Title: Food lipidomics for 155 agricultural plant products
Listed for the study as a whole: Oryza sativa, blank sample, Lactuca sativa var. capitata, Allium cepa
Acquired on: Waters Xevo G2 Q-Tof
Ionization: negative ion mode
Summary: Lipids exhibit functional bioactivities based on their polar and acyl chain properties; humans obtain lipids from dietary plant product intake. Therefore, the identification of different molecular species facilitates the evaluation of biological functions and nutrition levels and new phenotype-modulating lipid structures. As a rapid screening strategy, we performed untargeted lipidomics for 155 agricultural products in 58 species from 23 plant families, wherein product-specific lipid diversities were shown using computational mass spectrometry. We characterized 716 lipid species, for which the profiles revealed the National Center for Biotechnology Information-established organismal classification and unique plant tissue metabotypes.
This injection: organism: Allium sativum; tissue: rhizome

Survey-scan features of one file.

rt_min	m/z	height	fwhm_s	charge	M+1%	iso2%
0.69	122.896	1.7e2	5	-	-	-
0.70	143.862	2.6e2	3	-	-	-
0.70	199.808	2.6e2	1	-	-	-
0.70	303.935	2.0e2	2	-	-	-
0.70	286.753	9.9e1	2	-	-	-
0.71	189.862	4.1e2	2	-	-	-
0.71	257.829	2.2e2	3	-	-	-
0.72	146.936	3.7e2	2	-	-	-
0.72	221.845	3.5e2	1	-	-	-
0.73	109.040	3.6e2	3	-	-	-
0.73	136.047	1.6e2	2	-	-	-
0.73	195.806	2.5e2	4	-	-	-
0.73	182.926	2.2e2	2	-	-	-
0.73	293.174	1.8e2	3	-	-	-
0.73	121.044	1.5e2	2	-	-	-
0.73	243.895	1.2e2	2	-	-	-
0.73	160.844	4.4e2	3	-	-	-
0.73	106.042	1.8e2	2	-	-	-
0.74	189.856	3.5e2	3	-	-	-
0.74	276.742	1.3e2	2	-	-	-
0.75	107.024	1.7e2	3	-	-	-
0.75	184.948	1.2e2	1	-	-	-
0.75	324.715	1.7e2	4	-	-	-
0.76	322.716	3.4e2	1	-	-	-
0.76	178.975	1.8e2	2	-	-	-
0.76	127.872	1.2e2	2	-	-	-
0.76	136.055	9.8e1	2	-	-	-
0.77	136.910	1.4e2	1	-	-	-
0.77	143.864	3.4e2	6	-	-	-
0.79	141.868	4.3e2	2	-	-	-
0.79	320.712	4.2e2	1	-	-	-
0.79	199.812	1.8e2	2	-	-	-
0.79	195.904	1.7e2	3	-	-	-
0.79	137.012	1.4e2	2	-	-	-
0.79	164.840	1.2e2	2	-	-	-
0.79	184.948	1.1e2	2	-	-	-
0.79	109.035	3.1e2	2	-	-	-
0.79	180.921	2.4e2	1	-	-	-
0.80	134.868	3.1e2	2	-	-	-
0.80	136.865	1.5e2	3	-	-	-
0.80	160.055	1.3e2	3	-	-	-
0.80	221.844	4.0e2	3	-	-	-
0.80	132.864	1.9e2	4	-	-	-
0.80	162.979	1.8e2	2	-	-	-
0.80	174.956	2.2e2	2	-	-	-
0.82	180.924	1.8e2	2	-	-	-
0.83	197.808	4.4e2	1	-	-	-
0.83	141.867	3.0e2	2	-	-	-
0.83	134.864	2.7e2	1	-	-	-
0.83	341.049	1.8e2	5	-	-	-
0.83	255.818	1.5e2	2	-	-	-
0.83	259.817	1.3e2	2	-	-	-
0.83	146.934	1.2e2	2	-	-	-
0.83	221.841	3.4e2	1	-	-	-
0.83	189.861	3.3e2	3	-	-	-
0.83	257.820	2.5e2	3	-	-	-
0.83	142.885	2.0e2	1	-	-	-
0.84	324.713	1.6e2	2	-	-	-
0.84	303.941	1.7e2	1	-	-	-
0.84	134.989	1.4e2	2	-	-	-
0.84	299.199	1.3e2	2	-	-	-
0.85	144.887	2.2e2	2	-	-	-
0.85	194.903	1.0e2	2	-	-	-
0.85	320.710	2.9e2	2	-	-	-
0.85	318.717	1.6e2	2	-	-	-
0.85	144.879	3.6e2	3	-	-	-
0.86	195.810	3.4e2	1	-	-	-
0.86	123.053	1.4e2	2	-	-	-
0.86	322.713	4.8e2	2	-	-	-
0.86	210.947	3.7e2	4	-	-	-
0.86	102.948	1.6e2	2	-	-	-
0.86	216.872	1.2e2	2	-	-	-
0.87	170.886	2.4e2	3	-	-	-
0.87	243.897	2.4e2	2	-	-	-
0.87	143.867	2.1e2	2	-	-	-
0.87	142.883	1.8e2	2	-	-	-
0.88	162.838	4.2e2	2	-	-	-
0.88	305.938	3.6e2	2	-	-	-
0.88	146.964	2.4e2	2	-	-	-
0.88	134.864	2.3e2	4	-	-	-
0.88	206.976	1.5e2	2	-	-	-
0.89	134.036	1.2e2	1	-	-	-
0.89	107.021	1.8e2	2	-	-	-
0.90	146.938	1.7e2	2	-	-	-
0.90	160.841	3.5e2	3	-	-	-
0.90	257.822	2.6e2	1	-	-	-
0.90	214.880	3.8e2	2	-	-	-
0.90	182.919	1.6e2	3	-	-	-
0.90	107.025	1.3e2	5	-	-	-
0.91	170.884	2.1e2	1	-	-	-
0.91	261.892	1.8e2	2	-	-	-
0.91	243.897	3.2e2	2	-	-	-
0.91	195.904	2.5e2	4	-	-	-
0.92	324.720	1.7e2	3	-	-	-
0.92	189.860	2.8e2	1	-	-	-
0.93	210.951	4.0e2	2	-	-	-
0.93	141.870	3.0e2	4	-	-	-
0.93	134.034	3.0e2	2	-	-	-
0.93	263.893	1.5e2	2	-	-	-
0.93	197.812	4.6e2	2	-	-	-
0.93	102.952	1.8e2	3	-	-	-
0.93	178.974	1.2e2	2	-	-	-
0.94	144.881	2.4e2	1	-	-	-
0.94	121.033	1.1e2	2	-	-	-
0.95	189.856	3.4e2	4	-	-	-
0.95	320.715	2.5e2	5	-	-	-
0.95	134.868	2.0e2	2	-	-	-
0.95	109.041	4.6e2	4	-	-	-
0.95	197.806	4.1e2	6	-	-	-
0.95	180.837	2.6e2	2	-	-	-
0.95	180.918	1.0e2	4	-	-	-
0.96	135.023	1.0e2	1	-	-	-
0.97	132.867	4.2e2	2	-	-	-
0.98	107.025	1.8e2	3	-	-	-
0.98	141.865	2.7e2	3	-	-	-
0.98	125.872	1.4e2	1	-	-	-
0.98	295.047	1.3e2	2	-	-	-
0.99	143.866	2.4e2	4	-	-	-
1.00	164.905	2.5e2	1	-	-	-
1.00	243.899	2.1e2	2	-	-	-
1.00	127.869	1.0e2	2	-	-	-
1.00	195.907	2.0e2	2	-	-	-
1.01	195.808	3.1e2	2	-	-	-
1.01	199.805	2.1e2	6	-	-	-
1.01	180.926	1.9e2	3	-	-	-
1.02	320.714	4.9e2	2	-	-	-
1.02	197.805	3.5e2	2	-	-	-
1.02	146.938	1.5e2	1	-	-	-
1.02	137.007	1.4e2	1	-	-	-
1.03	122.037	1.2e2	3	-	-	-
1.03	170.887	3.4e2	2	-	-	-
1.03	144.882	2.2e2	2	-	-	-
1.03	223.841	2.1e2	2	-	-	-
1.03	178.979	2.1e2	3	-	-	-
1.04	134.866	3.5e2	1	-	-	-
1.04	168.884	3.2e2	2	-	-	-
1.04	164.835	9.9e1	2	-	-	-
1.05	143.863	2.0e2	2	-	-	-
1.07	322.719	3.8e2	2	-	-	-
1.07	123.050	1.1e2	2	-	-	-
1.08	199.801	4.2e2	2	-	-	-
1.08	121.041	3.9e2	2	-	-	-
1.08	162.841	3.4e2	4	-	-	-
1.08	341.050	2.0e2	1	-	-	-
1.08	318.712	1.3e2	3	-	-	-
1.08	141.867	4.5e2	2	-	-	-
1.08	257.821	1.3e2	2	-	-	-
1.09	134.861	3.5e2	3	-	-	-
1.09	148.053	2.0e2	3	-	-	-
1.09	256.957	1.6e2	2	-	-	-
1.09	142.882	2.3e2	5	-	-	-
1.09	168.888	4.1e2	2	-	-	-
1.09	109.041	3.7e2	5	-	-	-
1.09	206.972	2.4e2	3	-	-	-
1.10	143.864	3.3e2	2	-	-	-
1.10	178.978	2.1e2	1	-	-	-
1.10	210.951	4.1e2	2	-	-	-
1.10	189.855	3.0e2	4	-	-	-
1.11	146.938	1.6e2	2	-	-	-
1.11	160.839	3.5e2	6	-	-	-
1.11	138.022	1.7e2	3	-	-	-
1.12	162.837	4.6e2	3	-	-	-
1.12	143.868	2.0e2	2	-	-	-
1.12	132.866	1.5e2	4	-	-	-
1.12	160.843	4.1e2	2	-	-	-
1.12	168.890	3.8e2	2	-	-	-
1.12	255.822	1.6e2	4	-	-	-
1.13	305.933	1.4e2	2	-	-	-
1.13	121.042	3.6e2	2	-	-	-
1.13	125.875	1.3e2	3	-	-	-
1.14	116.023	1.0e2	3	-	-	-
1.14	141.871	4.5e2	2	-	-	-
1.14	122.890	3.1e2	2	-	-	-
1.14	144.880	2.9e2	3	-	-	-
1.14	261.892	2.8e2	3	-	-	-
1.14	106.043	1.5e2	3	-	-	-
1.14	214.881	4.2e2	2	-	-	-
1.14	168.989	1.4e2	2	-	-	-
1.15	107.026	1.3e2	2	-	-	-
1.15	134.988	1.1e2	2	-	-	-
1.16	121.036	1.6e2	2	-	-	-
1.16	109.044	3.5e2	4	-	-	-
1.16	144.885	1.7e2	3	-	-	-
1.17	195.813	3.3e2	2	-	-	-
1.18	210.953	4.0e2	1	-	-	-
1.18	170.885	2.6e2	2	-	-	-
1.18	189.853	2.0e2	3	-	-	-
1.19	141.871	2.1e2	2	-	-	-
1.19	214.881	4.6e2	2	-	-	-
1.19	210.948	3.2e2	2	-	-	-
1.19	276.738	3.0e2	2	-	-	-
1.19	134.863	2.6e2	2	-	-	-
1.19	257.817	2.4e2	5	-	-	-
1.19	164.836	3.4e2	2	-	-	-
1.20	261.895	3.2e2	4	-	-	-
1.20	178.982	2.0e2	2	-	-	-
1.20	263.891	1.0e2	2	-	-	-
1.20	322.708	4.0e2	2	-	-	-
1.20	195.809	3.9e2	3	-	-	-
1.20	134.868	3.5e2	3	-	-	-
